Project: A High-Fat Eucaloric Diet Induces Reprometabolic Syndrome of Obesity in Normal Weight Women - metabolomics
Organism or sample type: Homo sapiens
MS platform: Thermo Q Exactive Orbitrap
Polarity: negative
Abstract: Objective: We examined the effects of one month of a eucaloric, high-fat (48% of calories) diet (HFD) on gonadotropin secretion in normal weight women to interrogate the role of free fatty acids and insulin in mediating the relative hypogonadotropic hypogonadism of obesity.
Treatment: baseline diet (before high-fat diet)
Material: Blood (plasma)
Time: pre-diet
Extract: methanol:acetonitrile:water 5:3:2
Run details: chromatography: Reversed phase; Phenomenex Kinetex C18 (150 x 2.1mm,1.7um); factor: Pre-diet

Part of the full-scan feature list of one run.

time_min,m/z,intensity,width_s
1.56,537.017,1.1e6,6
1.56,551.033,9.9e5,6
1.56,440.998,9.8e5,8
1.56,619.020,6.7e5,5
1.56,633.036,5.3e5,5
1.56,141.016,5.5e7,10
1.56,127.000,1.7e7,7
1.56,223.020,6.2e6,9
1.56,209.004,2.5e6,11
1.56,99.005,8.6e5,13
1.56,181.009,7.4e5,11
1.56,115.050,4.7e5,2
1.56,86.023,4.6e5,3
1.59,567.007,5.2e5,6
1.60,485.004,6.8e5,6
1.60,470.988,6.2e5,6
1.61,552.991,5.4e5,6
1.63,403.000,9.6e5,6
1.63,127.000,1.2e7,6
1.64,83.024,2.0e6,5
1.64,388.985,8.3e5,7
1.65,320.997,1.3e6,6
1.65,306.982,9.6e5,5
1.65,374.969,4.9e5,5
1.66,238.994,6.1e5,5
1.66,292.966,4.8e5,4
1.66,404.959,4.2e5,3
1.67,128.958,1.4e6,2
1.68,156.990,4.9e6,5
1.68,112.984,3.7e6,6
1.68,142.974,3.2e6,4
1.70,128.958,2.1e6,3
1.74,224.062,1.4e6,2
1.74,238.077,1.1e6,2
1.74,199.007,4.7e5,1
1.74,239.085,1.0e6,1
1.74,221.082,4.3e5,1
1.75,203.082,6.7e6,2
1.75,201.022,1.0e6,1
1.75,115.050,5.9e5,14
1.75,173.118,5.3e5,1
1.75,271.070,4.3e5,2
1.76,103.014,1.1e6,17
1.76,311.666,6.7e5,2
1.76,193.099,5.1e5,2
1.76,83.024,4.4e6,26
1.76,263.628,6.2e5,1
1.76,254.623,5.6e5,1
1.76,173.104,5.4e5,6
1.77,129.091,8.0e5,5
1.77,187.133,6.9e5,3
1.78,242.176,1.7e6,2
1.78,255.631,8.7e5,2
1.78,185.118,5.8e5,3
1.79,94.979,4.7e6,4
1.79,367.159,4.7e6,2
1.79,155.001,2.1e6,22
1.79,186.055,5.9e5,1
1.79,369.175,1.6e6,2
1.79,172.957,1.6e6,8
1.79,162.967,1.3e6,8
1.79,97.039,1.2e6,27
1.79,86.023,7.9e5,12
1.79,84.989,6.8e5,9
1.80,397.206,7.2e5,2
1.80,134.972,5.9e5,6
1.80,399.221,6.3e5,2
1.81,124.050,6.5e5,9
1.81,116.927,1.5e7,5
1.81,140.985,9.0e5,18
1.81,449.151,7.8e5,2
1.81,201.149,4.7e5,3
1.83,114.933,1.1e6,6
1.84,118.926,5.3e5,6
1.84,194.905,1.1e6,7
1.84,377.077,6.2e5,4
1.85,175.079,4.5e5,5
1.85,363.061,7.9e5,4
1.86,299.045,1.1e7,4
1.86,242.176,1.6e6,4
1.86,300.044,1.5e6,4
1.86,301.041,1.1e6,4
1.86,261.060,9.3e5,6
1.86,359.066,8.8e5,8
1.86,345.050,7.5e5,6
1.86,367.032,7.0e5,5
1.87,239.078,1.1e8,4
1.87,299.099,5.6e7,4
1.87,285.083,5.2e7,4
1.87,240.077,7.8e6,4
1.87,241.075,7.6e6,4
1.87,443.142,5.8e6,3
1.87,121.028,3.2e6,4
1.87,146.024,2.4e6,4
1.87,307.065,1.9e6,5
1.87,377.022,1.6e6,3
1.87,277.052,1.4e6,4
1.87,114.933,1.1e6,11
1.87,321.081,9.6e5,5
1.87,267.073,8.6e5,4
1.87,76.969,7.6e5,4
1.87,339.003,7.4e5,4
1.87,118.926,5.9e5,2
1.87,503.109,5.7e5,3
1.87,281.089,4.6e5,4
1.87,381.048,4.5e5,4
1.88,265.148,5.1e6,2
1.88,221.067,2.7e6,4
1.88,117.928,2.2e6,2
1.88,297.153,1.9e6,2
1.88,277.185,6.5e5,3
1.89,240.081,4.0e6,4
1.89,275.055,3.5e6,4
1.89,287.088,1.0e6,4
1.89,302.074,7.6e5,5
1.89,115.075,5.7e5,27
1.89,242.079,4.2e5,4
1.89,116.927,2.1e7,5
1.89,112.984,3.0e6,22
1.89,121.028,2.3e6,3
1.89,275.169,6.1e5,2
1.90,134.893,8.3e5,7
1.90,143.107,2.0e6,5
1.90,279.164,4.4e5,2
1.91,311.169,5.3e6,2
1.91,165.040,1.3e6,2
1.91,309.174,8.3e5,2
1.91,225.062,4.6e5,2
1.91,239.068,9.3e5,5
1.93,144.044,1.0e7,2
1.94,325.185,6.3e6,2
1.94,94.979,2.4e6,7
1.94,293.180,1.5e6,2
1.94,421.227,1.2e6,2
1.95,161.099,5.0e6,6
1.96,554.347,4.4e6,7
1.96,540.331,3.0e6,7
1.96,223.118,7.6e5,7
1.96,283.104,6.6e5,5
1.96,222.121,6.3e5,7
1.96,339.200,2.5e6,3
1.97,221.121,2.3e7,7
1.97,207.105,4.9e6,6
1.97,158.060,3.1e6,3
1.97,476.279,7.3e5,4
1.97,237.098,7.3e5,6
1.97,297.120,4.4e5,6
2.00,578.347,2.7e6,7
2.00,564.331,1.9e6,7
2.07,143.107,2.2e6,5
2.07,443.142,1.6e6,14
2.08,239.060,8.5e6,2
2.08,223.028,1.6e6,2
2.08,240.058,1.0e6,3
2.09,357.123,6.2e5,7
2.10,160.956,8.3e5,2
2.11,850.561,6.4e5,22
2.11,790.562,5.4e5,22
2.11,119.034,4.3e5,43
2.12,365.164,6.6e6,10
2.12,429.181,2.7e6,8
2.12,383.175,1.8e6,10
2.12,443.196,1.5e6,9
2.12,826.562,9.3e5,22
2.12,405.268,7.5e5,8
2.12,419.284,6.7e5,7
2.12,222.077,6.3e5,2
2.12,371.139,5.0e5,7
2.14,445.200,2.0e6,2
2.14,431.185,1.8e6,2
2.14,227.165,8.7e5,3
2.15,169.123,1.1e6,3
2.16,367.160,5.6e5,11
2.16,473.219,4.8e5,4
2.16,157.122,1.0e7,2
2.16,841.580,8.5e5,24
2.16,194.082,5.7e5,2
2.16,866.591,5.0e5,22
2.19,503.163,7.1e5,10
2.20,313.079,3.7e6,2
2.20,106.040,1.4e7,3
2.20,840.577,1.7e6,23
2.20,314.078,7.4e5,2
2.20,315.075,5.0e5,2
2.20,827.565,4.7e5,22
2.21,411.170,2.1e6,13
2.21,489.147,5.9e5,9
2.21,195.138,5.2e5,2
2.22,311.223,6.0e5,3
2.22,305.198,3.8e6,16
2.22,183.138,7.1e5,2
2.22,353.199,6.0e5,10
2.23,83.024,6.5e6,4
2.24,106.040,1.7e7,2
2.24,864.577,1.1e6,23
2.25,171.138,8.2e6,2
2.26,389.275,4.3e5,22
2.26,351.203,9.6e6,15
2.26,365.219,7.5e6,15
2.26,271.228,4.2e5,3
2.28,269.212,5.5e5,4
2.29,106.040,2.9e7,2
2.30,197.154,7.1e5,3
2.31,425.186,1.5e6,15
2.31,403.289,5.9e5,19
2.31,165.040,3.5e6,1
2.32,185.154,8.6e5,6
2.33,83.024,8.6e6,6
2.34,297.244,4.7e5,4
2.34,223.170,5.4e5,2
2.36,205.159,1.5e6,2
2.37,408.268,5.2e5,24
2.41,199.170,8.6e6,2
2.42,106.040,3.1e7,3
2.42,83.024,6.9e6,9
2.43,297.244,4.9e5,4
2.43,83.023,7.1e6,1
2.43,109.039,3.1e6,18
2.45,225.186,2.1e6,2
2.46,467.287,1.2e7,25
2.46,453.271,6.9e6,25
2.46,407.266,2.1e6,24
2.46,443.243,9.2e5,22
2.46,470.262,8.6e5,19
2.46,239.060,9.2e5,2
2.52,695.313,3.4e6,2
2.52,681.297,1.6e6,2
2.52,213.186,7.3e5,4
2.54,277.217,5.2e6,2
2.54,327.233,2.0e6,2
2.56,100.998,4.3e5,2
2.57,123.055,1.1e6,32
2.57,227.105,6.7e5,6
2.57,165.077,5.4e5,27
2.57,119.060,4.5e5,6
2.58,116.927,1.1e7,7
2.58,519.391,1.6e6,51
2.62,83.024,7.0e6,6
2.63,116.927,1.3e7,3
2.63,303.233,4.3e6,2
2.64,227.201,1.5e7,2
2.64,557.497,7.0e5,2
2.64,329.249,4.9e5,2
2.66,83.024,8.0e6,7
2.67,253.217,2.1e7,2
2.67,583.513,8.7e5,2
2.67,299.223,4.3e5,2
2.68,109.039,2.7e6,11
2.68,116.927,1.5e7,3
2.68,134.893,9.3e5,12
2.70,118.040,2.4e6,10
2.70,91.029,2.2e6,13
2.70,105.044,7.7e5,2
2.70,96.055,6.4e5,8
2.70,108.055,6.1e5,29
2.70,124.050,2.6e6,32
2.70,144.056,1.3e6,27
2.70,150.066,1.2e6,32
2.70,134.071,8.1e5,24
2.70,183.067,5.4e5,5
2.71,132.055,4.5e6,27
2.71,161.082,1.1e6,12
2.71,146.071,1.0e6,5
2.71,279.233,7.7e7,2
2.71,609.529,2.8e6,2
2.71,325.239,1.5e6,2
2.71,347.221,7.8e5,2
2.71,100.998,6.0e5,8
2.71,559.474,5.7e5,1
2.71,90.008,5.3e5,3
2.71,687.506,5.0e5,2
2.71,375.221,4.8e5,2
2.78,305.249,1.0e6,2
2.78,241.217,3.3e6,2
2.80,520.394,5.5e5,15
2.81,267.233,1.1e6,3
2.85,120.055,2.8e6,24
2.85,118.040,2.4e6,16
2.85,212.094,7.5e5,17
2.85,100.998,5.7e5,2
2.85,156.056,4.6e5,7
2.85,331.265,4.9e5,2
2.90,365.265,7.6e5,26
2.90,375.294,2.4e7,46
2.92,389.310,4.6e7,50
2.92,611.384,4.9e5,33
2.92,611.330,4.5e5,16
2.92,83.024,1.1e7,2
2.93,106.040,4.8e7,3
2.93,391.306,1.2e6,36
2.93,597.369,4.4e5,16
2.96,116.927,7.5e7,31
2.96,585.529,1.2e7,2
2.96,301.239,4.6e6,2
2.96,351.221,2.9e6,2
2.96,311.169,1.4e6,28
2.96,729.626,6.0e5,2
2.96,65.060,5.7e5,2
2.96,337.237,5.3e5,3
2.96,533.455,4.9e5,2
2.96,315.254,4.6e5,2
2.96,807.603,4.4e5,2
2.96,255.233,1.7e8,2
2.96,511.473,3.2e6,2
2.97,115.014,6.4e5,3
2.97,106.040,6.1e7,3
2.97,83.024,1.3e7,4
2.97,186.078,3.0e6,3
2.97,147.067,3.0e6,11
2.97,121.051,3.0e6,10
2.97,92.024,2.9e6,13
2.97,109.039,2.8e6,30
2.97,171.067,2.7e6,3
2.97,159.067,2.7e6,12
2.97,163.062,2.1e6,58
2.97,118.926,2.1e6,7
2.97,136.050,1.7e6,17
2.97,225.089,1.6e6,3
2.97,198.078,1.6e6,12
2.97,173.082,1.3e6,20
2.97,148.051,1.3e6,74
2.97,200.094,1.1e6,12
2.97,138.066,9.9e5,28
2.97,205.073,9.3e5,10
2.97,135.066,9.2e5,12
2.97,174.078,9.1e5,5
2.97,188.093,9.0e5,6
2.97,227.105,8.7e5,3
2.97,177.077,8.7e5,12
2.97,210.078,8.0e5,3
2.97,104.024,8.0e5,6
2.97,185.083,7.0e5,3
2.97,201.089,6.9e5,3
2.97,202.073,6.6e5,11
2.97,162.066,6.6e5,20
2.97,189.077,6.4e5,12
2.97,162.078,6.2e5,11
2.97,239.105,6.0e5,5
2.97,169.051,5.7e5,4
2.97,266.116,5.4e5,3
2.97,216.089,5.3e5,3
2.97,119.035,4.9e5,4
2.97,190.073,4.9e5,49
2.97,150.030,4.6e5,7
2.97,214.073,4.4e5,3
2.97,243.100,4.4e5,3
2.98,537.489,1.8e6,2
2.99,563.505,5.0e6,2
3.00,281.249,2.0e8,2
3.00,611.544,1.4e7,2
3.00,117.927,8.8e6,39
3.00,327.254,5.1e6,2
3.00,377.237,3.3e6,2
3.00,325.185,1.5e6,25
3.00,100.998,1.1e6,1
3.00,90.008,1.0e6,1
3.00,726.545,9.4e5,23
3.00,585.488,7.2e5,2
3.00,755.642,6.9e5,3
3.00,69.008,6.8e5,30
3.00,67.950,6.5e5,2
3.00,70.312,5.8e5,2
3.00,833.619,5.5e5,2
3.00,363.252,4.7e5,3
3.00,349.236,4.8e5,3
3.04,307.265,9.2e5,3
3.05,83.024,1.0e7,3
3.06,106.040,5.6e7,3
3.06,116.924,4.8e5,4
3.08,533.407,1.9e6,35
3.08,533.352,7.0e5,28
3.08,116.923,5.2e5,15
3.08,297.153,4.8e5,28
3.09,83.024,1.4e7,3
3.09,124.050,2.0e6,13
3.09,96.055,5.7e5,45
3.11,339.200,6.2e5,33
3.13,83.024,1.3e7,7
3.14,121.028,8.4e5,2
3.14,116.924,4.5e5,2
3.18,269.249,2.1e6,2
3.18,121.028,6.4e5,2
3.22,116.923,4.2e5,11
3.23,83.024,1.5e7,6
3.25,109.039,2.2e6,2
3.30,147.067,2.4e6,46
3.30,175.062,8.4e5,49
3.30,148.062,6.8e5,45
3.30,119.035,4.9e5,8
3.30,169.051,4.8e5,40
3.31,69.008,7.3e5,26
3.31,191.057,4.5e5,49
3.34,83.024,1.4e7,3
3.38,83.024,1.4e7,5
3.38,252.100,8.2e5,41
3.38,187.073,5.3e5,46
3.38,106.036,4.7e5,10
3.39,122.035,1.8e6,26
3.43,106.040,7.3e7,5
3.43,116.927,4.8e7,2
